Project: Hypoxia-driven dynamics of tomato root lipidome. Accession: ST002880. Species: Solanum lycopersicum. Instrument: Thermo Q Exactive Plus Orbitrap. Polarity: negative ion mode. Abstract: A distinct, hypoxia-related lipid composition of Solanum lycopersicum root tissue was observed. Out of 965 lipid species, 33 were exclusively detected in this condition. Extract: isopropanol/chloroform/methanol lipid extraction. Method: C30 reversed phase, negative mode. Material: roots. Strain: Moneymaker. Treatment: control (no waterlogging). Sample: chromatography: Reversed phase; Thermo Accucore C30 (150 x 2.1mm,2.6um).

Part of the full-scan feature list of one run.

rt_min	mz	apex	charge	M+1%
17.18	113.0228	2.0e5	-	-
17.19	159.0387	8.8e4	-	-
17.21	101.9323	4.9e5	1	7
17.21	114.9327	4.4e5	-	-
17.21	117.9177	4.4e5	-	-
17.21	160.9173	3.7e5	-	-
17.21	130.9277	2.9e5	-	-
17.21	112.9807	1.5e5	-	-
17.21	115.9151	1.1e5	-	-
17.21	115.9597	1.1e5	1	11
17.21	870.6228	9.0e4	1	50
17.21	335.9120	8.2e4	-	-
17.21	671.4660	7.2e4	-	-
17.21	244.8485	6.9e4	-	-
17.22	160.9344	1.0e5	-	-
17.26	134.8935	5.3e5	-	-
17.26	113.0233	1.8e5	-	-
17.26	158.9897	8.0e4	-	-
17.27	199.8503	2.7e5	-	-
17.28	131.9143	2.6e5	-	-
17.29	115.8784	1.0e5	-	-
17.29	115.9154	1.0e5	-	-
17.29	158.9674	9.0e4	-	-
17.29	144.8652	7.6e4	-	-
17.30	417.8757	1.4e5	-	-
17.31	117.9177	4.1e5	-	-
17.31	134.9205	1.6e5	-	-
17.31	144.9165	8.4e4	-	-
17.33	112.9800	1.6e5	-	-
17.34	113.9248	6.6e5	-	-
17.36	113.0228	2.0e5	-	-
17.36	829.5794	1.9e5	-	-
17.36	744.5553	7.6e4	1	47
17.39	828.5762	3.6e5	-	-
17.40	115.9153	7.5e4	-	-
17.44	112.9804	2.0e5	-	-
17.46	112.9805	1.7e5	-	-
17.48	158.9896	1.1e5	-	-
17.48	113.0223	1.6e5	-	-
17.48	146.9222	8.9e4	1	16
